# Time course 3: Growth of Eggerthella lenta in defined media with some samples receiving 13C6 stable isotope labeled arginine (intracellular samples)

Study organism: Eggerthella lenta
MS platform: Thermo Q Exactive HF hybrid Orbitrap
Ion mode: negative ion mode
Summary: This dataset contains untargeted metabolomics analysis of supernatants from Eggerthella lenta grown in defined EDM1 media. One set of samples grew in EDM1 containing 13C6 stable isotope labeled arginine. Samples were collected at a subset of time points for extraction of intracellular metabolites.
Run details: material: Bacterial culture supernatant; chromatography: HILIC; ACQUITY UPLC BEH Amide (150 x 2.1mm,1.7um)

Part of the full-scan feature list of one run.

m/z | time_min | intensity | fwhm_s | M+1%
159.887 | 1.11 | 1.9e6 | 2 | -
108.936 | 1.11 | 1.9e6 | 2 | -
98.907 | 1.11 | 1.7e6 | 2 | -
161.885 | 1.11 | 1.3e6 | 2 | -
188.904 | 1.11 | 1.2e6 | 2 | -
339.266 | 1.11 | 9.7e5 | 2 | 21
110.934 | 1.11 | 8.1e5 | 2 | -
239.902 | 1.11 | 6.4e5 | 3 | -
116.035 | 1.11 | 4.6e5 | 2 | -
125.926 | 1.11 | 3.4e5 | 2 | -
163.882 | 1.11 | 2.7e5 | 2 | -
100.904 | 1.11 | 2.7e5 | 2 | -
185.896 | 1.11 | 1.0e5 | 3 | -
248.894 | 1.11 | 9.8e4 | 6 | -
112.986 | 1.12 | 5.7e6 | 3 | 2
134.865 | 1.12 | 2.3e6 | 2 | -
155.874 | 1.12 | 1.7e6 | 2 | -
210.884 | 1.12 | 1.7e6 | 2 | -
232.764 | 1.12 | 1.6e6 | 3 | -
235.926 | 1.12 | 1.4e6 | 4 | 4
157.872 | 1.12 | 1.1e6 | 2 | -
234.762 | 1.12 | 1.1e6 | 4 | -
230.766 | 1.12 | 8.7e5 | 3 | -
68.996 | 1.12 | 8.4e5 | 3 | -
236.759 | 1.12 | 3.8e5 | 4 | -
339.200 | 1.12 | 2.5e5 | 3 | 21
265.148 | 1.12 | 1.8e5 | 3 | -
183.898 | 1.12 | 1.2e5 | 6 | -
96.970 | 1.12 | 1.1e5 | 7 | -
163.908 | 1.12 | 9.6e4 | 2 | -
87.009 | 1.12 | 8.5e4 | 15 | -
132.868 | 1.13 | 2.6e6 | 6 | -
136.863 | 1.13 | 7.2e5 | 6 | -
325.185 | 1.13 | 6.6e5 | 3 | 18
100.934 | 1.13 | 5.1e5 | 6 | -
311.169 | 1.13 | 5.0e5 | 5 | 18
299.919 | 1.13 | 2.4e5 | 3 | -
129.056 | 1.13 | 1.7e5 | 10 | -
297.153 | 1.13 | 1.5e5 | 3 | -
98.025 | 1.13 | 1.2e5 | 10 | -
210.060 | 1.13 | 1.1e5 | 8 | -
117.019 | 1.14 | 8.3e5 | 6 | -
221.875 | 1.14 | 2.0e5 | 3 | -
194.856 | 1.14 | 1.7e5 | 3 | -
223.873 | 1.14 | 1.7e5 | 3 | -
215.869 | 1.14 | 1.5e5 | 8 | -
196.853 | 1.14 | 1.4e5 | 3 | -
138.860 | 1.14 | 1.3e5 | 6 | -
167.837 | 1.14 | 9.5e4 | 5 | -
169.834 | 1.14 | 9.5e4 | 3 | -
292.897 | 1.14 | 9.3e4 | 5 | -
265.851 | 1.14 | 8.8e4 | 10 | -
61.988 | 1.15 | 2.0e6 | 3 | -
255.822 | 1.15 | 2.2e5 | 8 | -
257.819 | 1.15 | 1.9e5 | 8 | -
130.944 | 1.15 | 1.7e5 | 6 | -
243.899 | 1.17 | 1.2e6 | 8 | -
128.035 | 1.17 | 7.7e5 | 9 | 6
116.035 | 1.17 | 5.9e5 | 10 | -
118.051 | 1.17 | 1.5e5 | 232 | -
130.051 | 1.17 | 1.5e5 | 12 | 12
245.895 | 1.18 | 4.9e5 | 8 | -
189.858 | 1.19 | 6.4e5 | 42 | -
240.902 | 1.19 | 1.9e5 | 9 | -
109.030 | 1.19 | 1.1e5 | 19 | -
170.884 | 1.19 | 1.0e5 | 8 | -
122.894 | 1.19 | 9.6e4 | 8 | -
103.920 | 1.19 | 8.7e4 | 6 | -
241.899 | 1.20 | 4.5e6 | 8 | 2
61.988 | 1.20 | 4.2e6 | 4 | -
214.880 | 1.20 | 3.4e6 | 8 | 2
195.906 | 1.20 | 4.0e5 | 8 | -
168.887 | 1.20 | 3.4e5 | 8 | -
111.020 | 1.20 | 1.5e5 | 25 | -
117.019 | 1.21 | 6.4e5 | 10 | -
207.919 | 1.22 | 6.3e5 | 8 | -
163.929 | 1.22 | 1.9e5 | 7 | -
117.929 | 1.22 | 1.4e5 | 8 | -
186.898 | 1.22 | 1.1e5 | 8 | -
61.988 | 1.23 | 4.2e6 | 6 | -
116.929 | 1.25 | 1.1e6 | 11 | -
240.911 | 1.25 | 2.8e5 | 6 | 10
140.986 | 1.26 | 2.2e5 | 6 | -
116.072 | 1.26 | 2.2e5 | 9 | 6
130.087 | 1.27 | 4.2e5 | 11 | -
243.160 | 1.29 | 7.6e5 | 3 | -
128.036 | 1.29 | 3.4e5 | 6 | -
229.145 | 1.31 | 1.8e5 | 3 | -
115.921 | 1.32 | 4.8e5 | 19 | -
215.129 | 1.33 | 1.4e5 | 2 | -
242.176 | 1.34 | 5.0e5 | 3 | 12
100.934 | 1.34 | 2.6e5 | 18 | -
228.161 | 1.37 | 2.6e5 | 3 | -
129.056 | 1.38 | 1.2e5 | 111 | -
201.113 | 1.38 | 8.4e4 | 3 | -
61.988 | 1.42 | 1.7e6 | 11 | -
116.035 | 1.42 | 4.7e5 | 18 | -
214.145 | 1.42 | 3.0e5 | 3 | -
187.098 | 1.43 | 5.4e5 | 3 | 10
200.129 | 1.49 | 2.1e5 | 3 | -
